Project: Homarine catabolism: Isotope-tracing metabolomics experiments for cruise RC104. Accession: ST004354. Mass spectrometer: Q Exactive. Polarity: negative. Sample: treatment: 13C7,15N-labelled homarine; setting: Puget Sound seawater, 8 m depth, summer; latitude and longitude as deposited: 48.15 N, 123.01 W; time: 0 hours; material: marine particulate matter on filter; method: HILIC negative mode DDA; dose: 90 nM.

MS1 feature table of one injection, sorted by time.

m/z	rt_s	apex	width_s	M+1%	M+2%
165.0771	816	1.6e4	32	-	-
161.0823	816	1.5e4	24	-	-
166.0612	816	1.5e4	30	-	-
96.9104	816	1.2e4	19	-	-
122.0347	817	8.8e4	7	-	-
131.0351	817	8.8e4	7	-	-
130.0399	817	8.6e4	42	-	-
118.0398	817	8.4e4	7	-	-
121.0507	817	7.6e4	14	-	-
133.0508	817	6.9e4	8	-	-
146.0712	817	3.8e4	8	-	-
115.0024	817	3.1e4	37	-	-
133.0396	817	2.9e4	9	-	-
89.0132	817	2.4e4	13	-	-
110.0428	817	2.1e4	32	-	-
156.0556	817	2.0e4	23	-	-
272.4011	817	1.7e4	7	-	-
230.9541	817	1.7e4	46	-	-
164.0455	817	1.6e4	74	-	-
184.0621	817	1.6e4	18	-	-
164.0819	817	1.5e4	30	-	-
211.7864	817	1.2e4	9	-	-
212.0173	818	4.0e4	26	-	-
284.2673	818	2.3e4	13	-	-
212.0252	818	1.6e4	33	-	-
314.8806	818	1.2e4	23	-	-
274.9216	820	1.6e4	41	-	-
262.9013	820	1.6e4	21	-	-
136.8618	820	1.1e4	10	-	-
264.4118	821	1.5e4	20	-	-
192.9755	821	1.2e4	32	-	-
256.9463	822	4.9e4	114	-	-
300.9236	822	2.9e4	10	-	-
198.0779	822	2.1e4	38	-	-
107.0489	822	1.3e4	16	-	-
125.0344	823	3.5e4	20	-	-
187.0616	823	2.1e4	23	-	-
69.0081	823	2.0e4	14	-	-
160.9532	823	1.6e4	51	-	-
150.0298	823	1.4e4	38	-	-
211.2785	825	4.9e4	36	-	-
100.0027	825	1.7e4	50	-	-
262.4134	825	1.5e4	23	-	-
150.9370	825	1.2e4	13	-	-
261.9129	826	2.4e4	41	-	-
146.0964	826	1.9e4	64	-	-
186.0776	827	3.7e4	42	-	-
283.6359	827	3.1e4	185	-	-
80.0104	827	2.7e4	27	-	-
138.0297	827	2.4e4	13	-	-
228.0694	827	2.2e4	44	-	-
142.9797	827	2.1e4	19	-	-
61.0144	827	2.1e4	10	-	-
206.1623	827	2.0e4	32	-	-
171.1381	827	1.8e4	48	-	-
61.0087	827	1.5e4	9	-	-
61.0017	827	1.5e4	25	-	-
174.0663	827	1.3e4	23	-	-
61.1150	828	8.9e4	19	-	-
131.0351	828	7.7e4	11	-	-
65.0132	828	7.5e4	18	-	-
94.9917	828	3.2e4	51	-	-
119.0238	828	2.0e4	32	-	-
203.0929	828	1.4e4	18	-	-
94.9125	828	1.4e4	40	-	-
135.0300	828	1.2e4	14	-	-
133.0508	830	5.5e4	22	-	-
159.0666	830	5.2e4	20	-	-
121.0395	830	3.4e4	22	-	-
149.0458	830	2.9e4	7	-	-
212.2364	830	2.8e4	33	-	-
90.0084	830	2.7e4	18	-	-
172.0619	830	2.3e4	12	-	-
215.0820	830	1.9e4	61	-	-
120.0191	830	1.8e4	27	-	-
129.0545	830	1.7e4	51	-	-
108.0384	830	1.6e4	24	-	-
115.0500	830	1.3e4	12	-	-
84.0271	830	1.2e4	20	-	-
211.9385	830	1.2e4	17	-	-
61.0359	831	4.2e4	9	-	-
183.0668	831	1.6e4	12	-	-
232.9237	832	1.5e4	13	-	-
264.9427	834	2.1e4	46	-	-
100.0390	834	2.1e4	42	-	-
216.0883	834	1.6e4	39	-	-
179.9411	834	1.6e4	14	-	-
298.9030	834	1.4e4	41	-	-
301.9243	834	1.4e4	14	-	-
117.0194	834	1.4e4	35	-	-
96.9835	834	1.3e4	40	-	-
304.8862	834	1.3e4	14	-	-
61.0204	834	1.3e4	11	-	-
92.9743	834	1.2e4	52	-	-
145.0508	835	8.2e4	9	-	-
316.9011	835	2.6e4	10	-	-
202.0727	835	2.5e4	6	-	-
146.0349	835	1.8e4	54	-	-
173.0460	835	1.7e4	40	-	-
185.0824	835	1.6e4	28	-	-
156.9384	835	1.5e4	33	-	-
105.9347	835	1.3e4	15	-	-
84.0190	835	1.3e4	27	-	-
220.9158	835	1.3e4	13	-	-
89.0131	835	1.2e4	22	-	-
254.9125	836	1.7e4	36	-	-
112.0391	836	1.4e4	63	-	-
280.9052	836	1.2e4	12	-	-
154.0863	836	1.2e4	29	-	-
211.2786	837	3.7e4	6	-	-
214.9330	837	2.7e4	109	-	-
164.9384	837	2.5e4	88	-	-
288.9576	837	1.8e4	10	-	-
316.8935	837	1.7e4	13	-	-
152.0455	837	1.5e4	22	-	-
284.2673	837	1.5e4	23	-	-
194.9692	837	1.4e4	29	-	-
156.9421	839	7.4e4	145	-	-
180.9572	841	3.3e4	44	-	-
274.9445	841	1.7e4	21	-	-
61.0360	842	3.9e4	9	-	-
198.9554	842	3.8e4	51	-	-
207.9524	842	3.6e4	106	-	-
121.0282	842	2.3e4	10	-	-
161.0459	842	1.8e4	15	-	-
211.7870	842	1.5e4	20	-	-
262.9011	842	1.5e4	14	-	-
253.9240	842	1.2e4	19	-	-
76.9867	842	1.2e4	13	-	-
61.1150	844	8.3e4	6	-	-
212.8743	844	5.0e4	58	-	-
212.1322	844	3.0e4	7	-	-
257.9471	844	2.4e4	41	-	-
145.0509	845	8.9e4	11	-	-
140.0454	845	1.9e4	34	-	-
244.9249	845	1.4e4	23	-	-
230.9668	846	3.0e4	88	-	-
203.9282	847	1.6e4	24	-	-
356.8937	847	1.5e4	113	-	-
262.9117	847	1.3e4	11	-	-
125.8979	849	1.8e4	34	-	-
119.0602	849	1.8e4	8	-	-
61.0041	849	1.3e4	11	-	-
272.9240	850	3.9e4	89	-	-
238.9481	850	2.5e4	21	-	-
340.9160	850	1.6e4	28	-	-
256.9217	850	1.2e4	11	-	-
87.0187	850	1.2e4	69	-	-
222.9293	851	4.5e4	85	-	-
188.9535	851	4.2e4	29	-	-
63.9912	851	1.7e4	14	-	-
262.9012	851	1.7e4	10	-	-
264.4122	851	1.5e4	9	-	-
258.9107	851	1.2e4	9	-	-
121.0282	853	3.2e4	18	-	-
259.0221	853	2.3e4	20	-	-
149.0081	853	1.4e4	24	-	-
348.9125	853	1.2e4	28	-	-
135.0347	853	1.2e4	39	-	-
133.0314	854	2.7e4	99	-	-
101.0343	854	2.2e4	23	-	-
267.9024	854	1.7e4	12	-	-
116.0242	854	1.6e4	14	-	-
338.8955	854	1.2e4	13	-	-
61.1147	855	6.7e4	10	-	-
296.8975	855	1.6e4	26	-	-
273.9249	855	1.3e4	13	-	-
174.9734	857	2.7e4	110	-	-
290.9221	857	1.2e4	24	-	-
210.0589	858	3.6e4	15	-	-
109.0758	858	2.2e4	48	-	-
160.0506	859	1.6e4	10	-	-
133.0396	859	1.6e4	9	-	-
304.8863	859	1.3e4	13	-	-
211.2770	860	1.5e4	9	-	-
91.0207	861	5.8e4	107	-	-
210.9074	863	6.2e4	7	-	-
176.9317	863	4.4e4	7	-	-
158.0072	864	6.1e4	125	-	-
216.9806	864	3.7e4	4	-	-
212.8746	866	7.1e4	6	-	-
80.9638	876	8.8e4	30	-	-
97.0262	887	8.0e4	6	-	-
218.9006	887	6.5e4	8	-	-
141.0004	888	8.2e4	19	-	-
234.8698	888	6.2e4	7	-	-
148.1121	890	6.8e4	11	-	-
212.8744	892	8.5e4	6	-	-
211.2790	892	8.3e4	15	-	-
95.9790	892	6.4e4	10	-	-
96.9343	892	5.4e4	5	-	-
134.9149	892	6.2e4	10	-	-
76.9688	894	8.2e4	8	-	-
63.9994	895	5.1e4	10	-	-
434.8133	895	3.6e4	8	-	-
125.0344	896	6.8e4	8	-	-
154.9646	896	6.5e4	7	-	-
272.8544	897	4.3e4	21	-	-
218.8939	901	4.8e4	7	-	-
211.9116	901	3.4e4	11	-	-
92.9586	901	3.4e4	15	-	-
215.0821	902	2.0e4	16	-	-
191.0190	903	4.2e4	10	-	-
175.0617	903	2.7e4	5	-	-
146.0965	903	2.1e4	27	-	-
256.8766	904	5.2e4	20	-	-
358.8155	904	1.7e4	16	-	-
336.8460	905	2.9e4	6	-	-
128.9668	905	2.0e4	12	-	-
238.8784	907	3.4e4	20	-	-
376.8134	907	2.2e4	11	-	-
133.0508	909	5.1e4	45	-	-
94.9917	909	4.0e4	17	-	-
61.0362	909	3.2e4	13	-	-
143.9778	909	1.7e4	22	-	-
296.8691	909	1.5e4	49	-	-
212.0939	911	7.9e4	12	-	-
159.0666	911	4.0e4	20	-	-
212.1327	911	3.1e4	20	-	-
66.0085	911	2.6e4	24	-	-
65.9972	911	2.3e4	24	-	-
202.0727	911	2.2e4	8	-	-
370.8368	911	1.5e4	16	-	-
76.9867	911	1.5e4	15	-	-
95.0602	911	1.3e4	10	-	-
90.9323	911	1.2e4	35	-	-
210.9074	912	6.2e4	59	-	-
94.0034	912	1.3e4	22	-	-
176.9317	913	5.8e4	65	-	-
252.9208	913	4.2e4	80	-	-
192.9094	913	2.0e4	14	-	-
226.8851	913	1.3e4	30	-	-
61.0168	915	5.9e4	5	-	-
121.0282	915	2.4e4	8	-	-
356.8240	915	1.4e4	20	-	-
61.1149	916	4.3e4	12	-	-
108.0554	917	2.0e4	20	-	-
61.0017	918	1.5e4	17	-	-
134.8638	918	1.3e4	38	-	-
94.9917	920	5.2e4	8	-	-
104.0241	920	1.6e4	19	-	-
125.8989	920	1.3e4	23	-	-
254.9184	921	2.0e4	35	-	-
61.1150	922	6.0e4	9	-	-
253.9216	922	1.9e4	69	-	-
276.8797	922	1.3e4	23	-	-
131.0351	924	6.6e4	6	-	-
171.0667	924	4.9e4	9	-	-
149.0458	924	3.0e4	11	-	-
96.9104	924	2.3e4	10	-	-
155.9994	924	2.3e4	21	-	-
216.0884	924	1.9e4	22	-	-
151.0503	924	1.8e4	9	-	-
140.0455	924	1.5e4	18	-	-
203.0931	924	1.3e4	16	-	-
166.0534	925	4.2e4	78	-	-
61.0168	926	8.1e4	10	-	-
96.9412	926	1.3e4	29	-	-
352.8681	926	1.2e4	13	-	-
78.9176	928	2.5e4	32	-	-
250.9002	929	1.3e4	9	-	-
211.2785	930	4.5e4	17	-	-
61.1150	931	6.8e4	17	-	-
308.8912	931	1.5e4	80	-	-
114.9005	931	1.5e4	18	-	-
386.0331	934	1.4e4	15	-	-
92.0322	934	1.3e4	5	-	-
121.0283	935	2.7e4	17	-	-
143.0703	935	1.1e4	13	-	-
61.0262	936	1.5e4	9	-	-
157.0105	936	1.3e4	11	-	-
131.0351	938	7.0e4	10	-	-
66.0085	938	4.8e4	10	-	-
90.0084	938	3.8e4	6	-	-
94.0034	938	2.0e4	10	-	-
76.9867	938	2.0e4	10	-	-
76.0027	938	1.7e4	14	-	-
184.0620	938	1.6e4	37	-	-
165.0772	938	1.4e4	10	-	-
162.8925	938	1.2e4	17	-	-
158.0462	938	1.2e4	15	-	-
212.1305	940	3.4e4	11	-	-
137.9397	940	3.3e4	33	-	-
69.0081	940	1.8e4	13	-	-
118.0034	940	1.4e4	68	-	-
160.0619	940	1.4e4	13	-	-
125.8990	941	1.4e4	20	-	-
61.0169	943	8.0e4	9	-	-
196.9275	943	2.2e4	28	-	-
122.9663	943	1.1e4	102	-	-
215.9931	944	2.3e4	61	-	-
92.9661	944	1.8e4	100	-	-
212.0255	944	1.4e4	27	-	-
61.1150	947	7.4e4	10	-	-
211.2791	947	3.9e4	18	-	-
96.9761	947	3.6e4	225	-	-
268.8985	947	3.5e4	54	-	-
121.0283	947	2.9e4	11	-	-
105.9347	947	2.0e4	22	-	-
294.9109	947	1.2e4	41	-	-
94.9629	948	4.8e4	93	-	-
234.9226	948	2.5e4	66	-	-
276.8798	948	1.5e4	32	-	-
199.1696	948	1.4e4	45	-	-
215.0671	948	1.2e4	30	-	-
61.0256	949	1.4e4	32	-	-
95.9748	949	1.2e4	15	-	-
314.8807	951	1.5e4	11	-	-
61.0168	952	7.6e4	10	-	-
141.0003	952	7.1e4	28	-	-
61.0179	952	5.9e4	9	-	-
121.0282	952	3.1e4	5	-	-
211.0665	952	1.5e4	18	-	-
92.9743	952	1.3e4	88	-	-
149.9616	954	3.6e4	72	-	-
292.9134	954	2.3e4	54	-	-
96.9104	954	1.6e4	41	-	-
352.8683	954	1.2e4	19	-	-
94.9917	956	7.2e4	40	-	-
131.0351	956	6.7e4	15	-	-
133.0508	956	5.9e4	20	-	-
157.0510	956	5.3e4	40	-	-
66.0084	956	4.4e4	12	-	-
93.0081	956	3.3e4	21	-	-
149.0458	956	3.2e4	24	-	-
104.0241	956	2.2e4	13	-	-
76.9867	956	2.1e4	8	-	-
108.0384	956	1.7e4	23	-	-
160.0619	956	1.6e4	24	-	-
107.0367	956	1.5e4	8	-	-
84.0271	956	1.5e4	13	-	-
164.0819	956	1.2e4	25	-	-
211.2789	957	4.6e4	16	-	-
65.9972	957	3.7e4	9	-	-
135.0665	957	1.5e4	36	-	-
94.0033	957	1.2e4	21	-	-
212.1314	958	3.6e4	43	-	-
157.0106	958	1.2e4	24	-	-
78.9577	958	1.1e4	35	-	-
89.0231	960	2.4e4	69	-	-
161.0822	961	1.6e4	32	-	-
61.0175	962	4.1e4	10	-	-
212.1233	963	1.5e4	17	-	-
200.0933	963	1.5e4	38	-	-
136.9484	963	1.2e4	16	-	-
179.0565	964	1.4e4	6	-	-
206.1623	964	1.4e4	67	-	-
135.0301	964	1.4e4	14	-	-
61.1150	966	7.0e4	15	-	-
121.0282	966	3.2e4	21	-	-
212.3617	966	1.3e4	22	-	-
141.0003	967	6.0e4	12	-	-
264.9104	967	1.2e4	7	-	-
332.8933	967	1.2e4	10	-	-
131.0351	968	7.6e4	9	-	-
114.9850	968	1.3e4	53	-	-
178.0613	968	1.3e4	18	-	-
174.9402	970	3.5e4	179	-	-
268.8984	970	2.9e4	9	-	-
258.9439	971	1.3e4	33	-	-
298.9031	971	1.2e4	19	-	-
284.2674	974	1.5e4	122	-	-
212.0254	974	1.5e4	27	-	-
211.2772	976	1.5e4	8	-	-
63.9912	977	1.2e4	34	-	-
248.9649	980	1.4e4	47	-	-
288.9577	980	1.4e4	49	-	-
61.0008	981	9.3e4	15	-	-
212.0187	981	3.4e4	9	-	-
194.9692	981	1.3e4	15	-	-
187.0616	983	3.3e4	11	-	-
184.0620	983	2.1e4	31	-	-
151.0502	983	1.5e4	37	-	-
135.0300	983	1.4e4	45	-	-
274.9090	983	1.1e4	13	-	-
194.9296	984	5.1e4	5	-	-
211.2784	984	4.4e4	13	-	-
155.9992	984	3.5e4	31	-	-
61.0362	984	3.1e4	11	-	-
80.0104	984	2.5e4	27	-	-
134.9855	984	1.3e4	27	-	-
120.9710	984	1.3e4	46	-	-
135.0347	984	1.2e4	86	-	-
61.0170	985	4.8e4	12	-	-
156.0556	985	1.8e4	9	-	-
151.0614	985	1.6e4	18	-	-
118.0034	985	1.3e4	16	-	-
117.0446	985	1.3e4	12	-	-
121.0280	986	2.3e4	5	-	-
142.0399	986	1.2e4	44	-	-
61.0166	988	7.7e4	6	-	-
107.0237	988	6.5e4	15	-	-
211.9118	988	3.2e4	26	-	-
191.0566	988	1.4e4	45	-	-
67.0288	988	1.1e4	12	-	-
66.0084	989	3.3e4	20	-	-
173.0823	989	2.8e4	22	-	-
198.0778	989	2.5e4	12	-	-
94.0285	989	2.2e4	8	-	-
94.0033	989	1.8e4	17	-	-
